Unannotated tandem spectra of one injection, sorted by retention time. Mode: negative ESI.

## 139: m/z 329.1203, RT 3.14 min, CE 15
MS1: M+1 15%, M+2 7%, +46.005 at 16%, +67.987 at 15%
97.895 43
99.009 756
123.008 46
125.024 78
129.023 60
135.043 103
135.047 151
137.025 96
141.886 48
148.011 64
157.205 44
159.027 46
169.014 999
175.086 53
199.097 167
207.061 65
207.074 47
211.023 103
229.032 552
229.096 48
231.032 46
269.095 51
269.101 53
273.059 53
285.060 48
287.094 64
315.049 51
329.120 802

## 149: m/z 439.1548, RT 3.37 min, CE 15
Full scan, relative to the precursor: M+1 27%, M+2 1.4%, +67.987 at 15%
72.994 28
83.043 33
85.029 41
88.041 56
113.024 57
138.071 51
149.058 28
149.065 32
152.083 88
153.092 999
154.093 31
154.097 116
161.098 77
165.090 35
175.025 49
185.098 26
189.091 28
201.126 84
203.111 30
204.112 216
219.138 302
220.140 29
220.145 28
225.112 43
263.127 32
265.143 46
266.141 36
313.389 33

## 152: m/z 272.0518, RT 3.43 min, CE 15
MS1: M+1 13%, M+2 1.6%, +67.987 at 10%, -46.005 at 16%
102.007 121
115.040 85
128.052 430
130.063 246
131.069 107
133.065 188
136.015 107
142.065 121
148.021 148
150.030 90
158.060 833
160.015 89
160.068 99
161.035 139
165.091 188
173.058 94
181.016 103
184.101 90
185.047 112
191.071 322
192.076 125
193.050 999
193.085 90
195.065 478
195.071 583
204.066 730
205.069 237
230.080 148

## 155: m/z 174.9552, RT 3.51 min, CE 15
87.009 538
90.974 999
102.971 615
173.063 845

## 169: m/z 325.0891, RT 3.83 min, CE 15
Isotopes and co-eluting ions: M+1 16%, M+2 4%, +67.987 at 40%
85.029 28
87.008 38
113.025 24
115.002 20
119.010 20
125.029 35
128.870 24
129.940 23
134.037 999
134.143 27
135.041 163
149.061 382
167.018 45
186.068 29
192.087 22
196.907 20
207.857 23
207.989 27
227.850 21
233.081 28
237.029 24
246.113 48

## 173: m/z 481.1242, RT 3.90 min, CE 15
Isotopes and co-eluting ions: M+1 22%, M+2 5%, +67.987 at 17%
87.008 47
95.011 33
95.051 38
112.050 53
145.059 41
147.042 161
159.043 49
181.072 44
191.070 39
193.033 76
194.922 33
201.053 30
220.062 45
236.058 35
243.096 33
261.106 152
262.112 89
267.071 70
297.865 59
305.096 999
306.101 170
307.101 35
329.830 52
329.866 32
346.098 32
349.998 35
408.376 61
481.123 62

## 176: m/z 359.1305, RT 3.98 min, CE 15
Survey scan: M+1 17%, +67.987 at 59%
85.030 72
95.049 23
110.034 21
111.081 41
113.023 56
147.044 22
155.108 36
165.089 37
183.102 999
184.105 43
185.107 28
185.113 26
185.119 23
187.132 78
206.972 25
239.080 27
256.036 20
294.716 24

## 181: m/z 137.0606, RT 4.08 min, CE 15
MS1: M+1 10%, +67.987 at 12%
53.941 250
76.055 273
107.076 378
111.088 250
137.059 999

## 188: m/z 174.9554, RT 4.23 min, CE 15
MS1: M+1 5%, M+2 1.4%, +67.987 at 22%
142.604 999

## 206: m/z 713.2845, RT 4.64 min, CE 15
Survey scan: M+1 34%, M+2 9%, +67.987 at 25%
85.030 63
96.124 68
126.120 50
190.045 49
245.975 100
265.948 75
298.085 63
312.978 53
345.011 56
345.150 999
346.149 107
347.033 61
347.155 73
379.741 49
401.965 97
416.478 80
443.120 75
496.033 61
533.828 49
537.117 49
550.683 92
578.256 114
598.032 73
617.807 58
638.059 112
646.330 61
652.302 63
713.279 564

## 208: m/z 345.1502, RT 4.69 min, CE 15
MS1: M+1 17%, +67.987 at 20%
59.014 56
79.927 57
85.029 70
88.981 75
95.013 88
99.007 57
113.024 103
153.092 72
155.138 122
156.971 83
181.079 59
211.104 59
212.104 49
218.844 57
222.826 116
230.872 52
239.033 57
241.077 52
251.988 116
259.059 119
267.076 57
269.076 54
279.131 85
281.791 72
285.126 153
300.717 67
326.345 59
345.148 999

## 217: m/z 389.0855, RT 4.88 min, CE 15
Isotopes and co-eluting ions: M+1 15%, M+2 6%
79.957 105
152.012 100
163.039 114
165.020 124
165.053 70
167.034 657
175.041 75
180.042 393
181.052 128
187.076 81
193.040 131
214.064 72
217.086 160
218.094 74
219.064 117
231.103 75
233.079 169
235.095 840
236.099 90
249.107 92
250.122 187
265.139 137
277.069 104
292.094 73
294.108 95
307.115 118
345.151 222
389.085 999

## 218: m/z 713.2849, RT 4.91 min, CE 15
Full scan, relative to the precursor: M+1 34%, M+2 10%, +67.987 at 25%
85.029 598
217.045 500
258.310 999
266.137 599
283.894 320
288.125 480
328.892 320
335.022 320
341.132 360
346.149 420
397.980 539
400.026 719
451.970 360
469.129 480
485.139 300
495.214 480
580.030 539
617.414 519
649.191 420
651.326 300
674.287 400
713.287 320

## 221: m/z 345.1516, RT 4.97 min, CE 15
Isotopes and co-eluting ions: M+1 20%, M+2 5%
83.016 999
107.053 386
144.960 280
163.952 789
169.115 333
171.052 333
173.059 245
174.089 263
177.830 736
179.073 456
180.078 438
191.967 280
206.092 350
300.066 701
345.147 487
345.154 265

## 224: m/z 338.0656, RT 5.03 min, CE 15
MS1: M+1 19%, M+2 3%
57.917 23
122.036 50
123.031 30
145.028 20
146.039 53
147.043 28
159.045 132
160.055 23
176.980 25
186.058 46
187.035 61
187.042 46
189.046 33
195.049 20
205.932 33
215.098 27
216.100 84
227.863 22
249.145 44
257.027 20
258.112 999
258.757 31
259.114 99
267.817 30
270.107 21
338.068 92

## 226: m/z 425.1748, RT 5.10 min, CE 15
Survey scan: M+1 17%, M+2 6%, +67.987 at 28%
75.942 21
118.051 25
122.037 34
136.052 55
149.060 178
150.067 27
151.077 34
170.971 22
204.113 59
218.133 101
219.138 999
220.140 151
225.868 48
262.117 30
263.126 495
264.131 54
265.165 25
282.089 24
297.085 40
355.972 31
374.767 40
386.121 21
425.178 273

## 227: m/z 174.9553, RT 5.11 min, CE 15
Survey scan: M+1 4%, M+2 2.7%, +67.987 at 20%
50.075 234
86.976 999
99.989 219
102.970 484
104.974 265
146.959 297

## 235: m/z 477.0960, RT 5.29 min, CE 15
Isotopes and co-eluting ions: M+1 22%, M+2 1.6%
108.021 150
115.006 101
124.017 95
126.114 116
148.028 120
151.004 147
155.035 123
161.900 273
172.042 104
191.070 120
199.038 126
200.048 95
201.017 153
206.898 135
226.878 221
242.057 262
257.080 150
286.052 223
301.069 999
301.100 123
302.071 132
323.829 95
333.345 101
339.206 123
411.199 208
413.164 161
445.184 129
477.097 423

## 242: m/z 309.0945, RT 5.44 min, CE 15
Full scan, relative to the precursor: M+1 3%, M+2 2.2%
86.974 285
99.080 357
119.052 285
130.968 999
133.068 642
154.949 285
174.957 642
183.013 714
187.034 856
194.898 285
202.122 714
243.880 375
269.106 302
294.881 410

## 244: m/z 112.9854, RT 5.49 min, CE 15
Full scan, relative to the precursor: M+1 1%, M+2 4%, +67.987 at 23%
97.884 550
97.931 999
99.928 679
105.051 518

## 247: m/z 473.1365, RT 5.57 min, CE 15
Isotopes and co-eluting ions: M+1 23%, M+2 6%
85.029 67
92.862 31
99.009 47
106.042 69
107.049 67
113.024 94
119.051 42
121.066 54
131.053 39
133.066 23
143.049 35
145.064 38
165.055 32
175.022 59
189.053 168
190.059 57
235.107 26
241.175 25
251.107 43
253.120 245
254.127 97
297.110 999
298.108 54
298.115 126
299.118 24
376.209 25
446.366 26
473.136 405

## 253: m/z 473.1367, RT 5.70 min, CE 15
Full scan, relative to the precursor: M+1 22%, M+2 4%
85.027 36
99.009 41
107.050 300
111.011 35
113.022 154
114.027 43
117.020 44
119.051 52
121.065 41
129.018 40
145.065 69
158.001 38
175.025 177
189.051 67
226.878 39
253.123 409
259.066 44
271.867 43
291.877 36
297.110 999
298.114 100
299.110 90
319.188 38
335.118 47
348.277 36
370.253 39
442.120 129
473.140 642

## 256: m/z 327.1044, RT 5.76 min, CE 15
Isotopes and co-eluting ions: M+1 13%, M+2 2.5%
79.021 49
97.008 102
97.031 44
122.038 104
123.041 146
132.940 56
137.947 105
141.881 48
151.075 999
152.081 44
154.145 56
177.221 49
204.048 116
205.084 61
228.034 48
239.076 48
247.038 44
258.083 56
263.100 68
267.780 70
268.005 49
278.233 66
281.727 68
286.147 60
296.870 175
298.067 61
300.119 49
322.197 121

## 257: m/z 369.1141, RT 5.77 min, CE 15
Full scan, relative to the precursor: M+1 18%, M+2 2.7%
107.050 404
108.992 404
113.024 809
135.045 440
147.045 488
149.908 274
151.004 404
163.040 833
164.044 547
178.064 999
185.028 226
187.147 297
192.105 262
195.064 309
201.092 226
208.964 309
214.035 226
234.865 630
234.985 226
240.101 309
245.194 369
255.067 392
259.057 630
259.151 333
263.041 500
274.079 262
284.788 202
322.205 464

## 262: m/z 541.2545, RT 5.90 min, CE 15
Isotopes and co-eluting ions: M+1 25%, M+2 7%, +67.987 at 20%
75.010 9
85.029 12
95.015 5
152.152 7
185.961 6
269.152 6
276.202 7
285.105 5
299.202 14
329.811 6
335.218 16
336.216 7
366.200 6
389.231 9
403.249 5
423.230 12
459.195 5
481.238 5
488.303 6
510.516 6
523.242 18
541.255 999

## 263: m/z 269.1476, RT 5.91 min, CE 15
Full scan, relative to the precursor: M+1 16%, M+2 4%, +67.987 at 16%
74.024 120
114.970 91
127.054 575
137.059 91
145.062 999
149.097 136
149.909 96
167.955 207
168.042 146
172.887 91
186.925 197
200.116 111
201.053 91
207.139 212
208.104 81
213.083 81
213.871 96

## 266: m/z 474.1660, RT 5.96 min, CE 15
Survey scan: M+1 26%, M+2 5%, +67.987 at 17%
68.997 37
71.013 75
85.031 134
121.027 39
135.045 53
155.107 63
159.027 35
189.058 37
193.033 36
201.111 68
201.116 53
253.181 37
261.252 40
275.148 195
276.157 589
277.160 39
280.141 38
298.135 50
299.212 46
301.195 91
330.165 42
341.189 35
371.831 36
429.204 66
430.201 48
431.134 35
457.166 45
474.165 999

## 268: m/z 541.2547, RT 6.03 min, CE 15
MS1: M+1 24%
85.029 8
113.024 10
301.178 6
317.207 7
423.229 7
495.214 11
511.246 13
523.245 24
524.248 11
541.255 999

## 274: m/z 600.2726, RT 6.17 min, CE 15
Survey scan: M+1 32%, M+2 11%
96.960 61
534.189 7
568.175 7
600.272 999

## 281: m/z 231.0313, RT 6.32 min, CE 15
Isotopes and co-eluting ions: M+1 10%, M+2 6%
75.103 106
105.955 218
122.037 598
146.024 134
151.075 999
152.079 106
152.176 106
165.978 591
167.107 190
171.042 176
187.074 274
189.084 106

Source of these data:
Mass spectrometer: Waters SYNAPT G2-S
